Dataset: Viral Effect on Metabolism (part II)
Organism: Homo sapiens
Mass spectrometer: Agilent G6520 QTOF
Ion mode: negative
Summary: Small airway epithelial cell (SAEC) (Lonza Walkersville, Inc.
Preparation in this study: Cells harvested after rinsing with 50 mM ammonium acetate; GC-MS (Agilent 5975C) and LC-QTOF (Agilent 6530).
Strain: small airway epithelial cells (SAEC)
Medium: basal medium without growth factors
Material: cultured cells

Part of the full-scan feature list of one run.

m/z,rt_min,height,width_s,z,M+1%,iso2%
339.199,0.19,1.1e3,44,-,-,-
194.934,0.22,1.3e3,16,-,-,-
194.905,0.30,9.8e2,17,-,-,-
253.020,0.32,2.1e3,11,1,24,-
866.006,0.32,2.0e3,7,-,-,-
1008.031,0.32,1.9e3,4,-,-,-
715.973,0.32,1.7e3,5,-,-,-
297.152,0.32,1.7e3,7,-,-,-
1022.066,0.32,1.6e3,8,-,-,-
228.202,0.32,1.6e3,5,-,-,-
881.024,0.32,1.5e3,34,-,-,-
855.980,0.32,1.4e3,5,-,-,-
962.995,0.32,1.4e3,3,-,-,-
827.985,0.32,1.4e3,6,-,-,-
581.959,0.32,1.2e3,6,-,-,-
933.993,0.32,1.2e3,6,-,-,-
1078.123,0.32,1.2e3,9,-,-,-
419.240,0.32,1.2e3,21,-,-,-
137.029,0.32,1.0e3,13,-,-,-
204.910,0.32,8.8e2,7,-,-,-
501.241,0.32,8.8e2,4,-,-,-
323.220,0.32,8.7e2,41,-,-,-
288.907,0.34,9.1e2,23,-,-,-
494.971,0.35,1.1e3,5,-,-,-
165.021,0.37,1.3e3,33,-,-,-
423.095,0.37,9.1e2,10,-,-,-
305.024,0.37,8.3e2,37,-,-,-
286.913,0.39,1.6e3,30,-,-,-
447.269,0.40,1.2e3,41,-,-,-
248.049,0.40,1.2e3,32,-,-,-
176.982,0.40,8.4e2,33,-,-,-
215.036,0.42,1.5e3,41,-,-,-
156.950,0.42,9.3e2,13,-,-,-
210.924,0.44,1.4e3,15,-,-,-
327.017,0.44,1.1e3,10,-,-,-
225.080,0.45,1.6e3,40,-,-,-
265.026,0.45,9.2e2,17,-,-,-
188.937,0.47,9.0e2,11,-,-,-
351.098,0.49,1.0e3,9,-,-,-
345.087,0.49,9.8e2,24,-,-,-
165.023,0.49,9.7e2,25,-,-,-
194.938,0.50,1.2e3,40,-,-,-
388.815,0.57,8.4e2,22,-,-,-
129.091,0.60,1.2e3,22,-,-,-
287.101,0.62,8.3e2,21,-,-,-
307.009,0.64,1.3e3,37,-,-,-
341.023,0.64,1.0e3,13,-,-,-
137.029,0.67,8.8e2,14,-,-,-
334.143,0.67,8.5e2,42,-,-,-
269.248,0.69,1.5e3,24,-,-,-
352.035,0.69,7.9e2,35,-,-,-
419.233,0.69,7.9e2,12,-,-,-
288.909,0.70,8.5e2,27,-,-,-
138.020,0.72,9.1e2,15,-,-,-
480.972,0.74,1.0e3,14,-,-,-
174.060,0.75,1.4e3,38,-,-,-
291.100,0.75,1.1e3,10,-,-,-
265.026,0.75,9.9e2,8,-,-,-
292.892,0.75,8.5e2,13,-,-,-
318.148,0.75,8.2e2,19,-,-,-
580.964,0.75,8.1e2,11,-,-,-
356.990,0.77,8.2e2,7,-,-,-
327.013,0.79,1.4e3,44,-,-,-
234.049,0.79,1.1e3,6,-,-,-
494.968,0.84,1.2e3,27,-,-,-
271.100,0.89,2.1e3,6,-,-,-
744.988,0.89,1.4e3,6,-,-,-
135.980,0.89,1.3e3,6,-,-,-
132.945,0.89,1.0e3,6,-,-,-
432.287,0.89,9.4e2,4,-,-,-
318.167,0.89,7.9e2,6,-,-,-
235.195,0.90,1.8e3,5,-,-,-
380.997,0.90,1.4e3,6,-,-,-
351.113,0.90,1.2e3,5,-,-,-
173.968,0.90,1.2e3,6,-,-,-
261.070,0.90,1.2e3,5,-,-,-
365.132,0.90,8.7e2,6,-,-,-
284.284,0.90,8.4e2,6,-,-,-
265.049,0.90,8.2e2,6,-,-,-
274.069,0.92,1.7e3,5,-,-,-
143.117,0.92,1.5e3,6,-,-,-
258.936,0.92,1.4e3,5,-,-,-
174.070,0.92,1.3e3,6,-,-,-
262.088,0.92,9.5e2,6,-,-,-
129.100,0.92,9.4e2,5,-,-,-
288.926,0.92,9.2e2,6,-,-,-
265.162,0.92,9.2e2,5,-,-,-
155.957,0.92,9.2e2,6,-,-,-
271.031,0.92,8.8e2,6,-,-,-
194.997,0.92,8.5e2,5,-,-,-
116.081,0.92,7.9e2,6,-,-,-
136.946,0.94,2.1e3,6,-,-,-
211.078,0.94,1.6e3,6,-,-,-
208.950,0.94,1.5e3,4,-,-,-
121.036,0.94,1.3e3,6,-,-,-
433.316,0.94,1.2e3,6,-,-,-
594.991,0.94,1.2e3,5,-,-,-
61.994,0.95,1.5e3,6,-,-,-
430.994,0.95,1.4e3,6,-,-,-
227.215,0.95,1.4e3,6,-,-,-
122.976,0.95,1.3e3,6,-,-,-
192.083,0.95,1.3e3,6,-,-,-
494.968,1.00,1.4e3,45,-,-,-
208.935,1.02,1.8e3,43,-,-,-
211.065,1.02,1.4e3,8,-,-,-
694.955,1.02,1.2e3,44,-,-,-
334.142,1.02,9.0e2,12,-,-,-
894.944,1.04,1.4e3,45,-,-,-
344.984,1.04,1.0e3,11,-,-,-
257.044,1.04,8.5e2,16,-,-,-
180.992,1.05,1.9e3,5,-,-,-
194.056,1.05,9.1e2,51,-,-,-
447.271,1.05,8.5e2,5,-,-,-
433.292,1.07,1.2e3,21,-,-,-
244.987,1.07,8.0e2,7,-,-,-
132.937,1.09,1.2e3,38,-,-,-
312.983,1.09,9.1e2,7,-,-,-
248.055,1.10,1.1e3,9,-,-,-
258.923,1.10,1.1e3,11,-,-,-
351.092,1.10,1.1e3,11,-,-,-
388.815,1.10,9.3e2,44,-,-,-
416.270,1.10,8.0e2,13,-,-,-
183.005,1.12,9.5e2,8,-,-,-
286.045,1.12,8.4e2,11,-,-,-
119.976,1.12,8.2e2,46,-,-,-
186.974,1.12,8.2e2,6,-,-,-
292.891,1.12,7.9e2,19,-,-,-
156.947,1.14,8.0e2,11,-,-,-
263.040,1.17,1.9e3,16,-,-,-
380.975,1.17,1.7e3,53,-,-,-
544.964,1.17,1.4e3,44,-,-,-
194.937,1.17,1.3e3,12,-,-,-
352.038,1.17,8.0e2,19,-,-,-
594.962,1.19,1.3e3,53,-,-,-
174.956,1.19,1.1e3,19,-,-,-
255.027,1.20,1.6e3,40,-,-,-
258.920,1.22,1.1e3,16,-,-,-
480.968,1.22,1.0e3,41,-,-,-
312.985,1.24,8.3e2,19,-,-,-
334.147,1.24,7.9e2,6,-,-,-
286.102,1.25,1.8e3,50,-,-,-
269.043,1.25,1.1e3,56,-,-,-
225.080,1.29,1.8e3,49,-,-,-
327.014,1.29,1.2e3,31,-,-,-
156.952,1.29,9.2e2,5,-,-,-
212.075,1.29,8.3e2,42,-,-,-
334.142,1.29,8.1e2,9,-,-,-
271.015,1.30,8.1e2,8,-,-,-
644.957,1.32,1.6e3,45,-,-,-
344.983,1.32,1.2e3,21,-,-,-
365.110,1.32,1.1e3,39,-,-,-
530.965,1.32,9.2e2,51,-,-,-
794.949,1.34,1.7e3,44,1,24,-
194.905,1.34,9.1e2,27,-,-,-
844.945,1.35,1.6e3,44,-,-,-
263.044,1.37,1.9e3,6,-,-,-
444.971,1.39,1.3e3,45,-,-,-
288.908,1.39,9.5e2,27,-,-,-
156.949,1.39,8.4e2,8,-,-,-
341.027,1.40,1.2e3,38,-,-,-
138.020,1.42,8.6e2,25,-,-,-
345.088,1.45,9.0e2,30,-,-,-
257.047,1.45,8.5e2,13,-,-,-
354.853,1.47,7.9e2,46,-,-,-
263.041,1.49,1.9e3,19,-,-,-
248.057,1.49,1.1e3,8,-,-,-
352.037,1.50,9.0e2,16,-,-,-
287.098,1.50,8.3e2,13,-,-,-
339.198,1.52,9.7e2,35,-,-,-
233.001,1.54,1.6e3,9,-,-,-
419.235,1.54,8.0e2,14,-,-,-
336.897,1.57,9.1e2,42,-,-,-
235.181,1.59,1.9e3,45,-,-,-
780.027,1.59,1.2e3,47,-,-,-
327.011,1.59,8.2e2,9,-,-,-
185.153,1.59,8.2e2,50,-,-,-
599.522,1.59,8.0e2,8,1,47,-
352.855,1.62,9.2e2,43,-,-,-
258.921,1.64,1.2e3,15,-,-,-
430.973,1.65,1.6e3,45,-,-,-
183.007,1.65,1.1e3,13,-,-,-
367.347,1.65,1.0e3,7,-,-,-
205.159,1.65,1.0e3,16,-,-,-
867.003,1.65,9.4e2,23,-,-,-
325.183,1.67,1.5e3,10,-,-,-
428.346,1.67,9.7e2,6,-,-,-
394.975,1.69,1.4e3,55,-,-,-
132.935,1.69,1.1e3,25,-,-,-
269.249,1.70,1.2e3,9,-,-,-
347.012,1.70,8.9e2,7,-,-,-
318.147,1.74,1.8e3,11,-,-,-
590.350,1.74,1.8e3,8,-,-,-
564.340,1.74,1.8e3,7,-,-,-
783.438,1.74,1.6e3,8,1,60,-
621.350,1.74,1.5e3,21,-,-,-
565.327,1.74,1.5e3,10,-,-,-
757.426,1.74,1.5e3,12,-,-,-
211.064,1.74,1.5e3,44,-,-,-
633.388,1.74,1.5e3,9,-,-,-
773.467,1.74,1.4e3,9,-,-,-
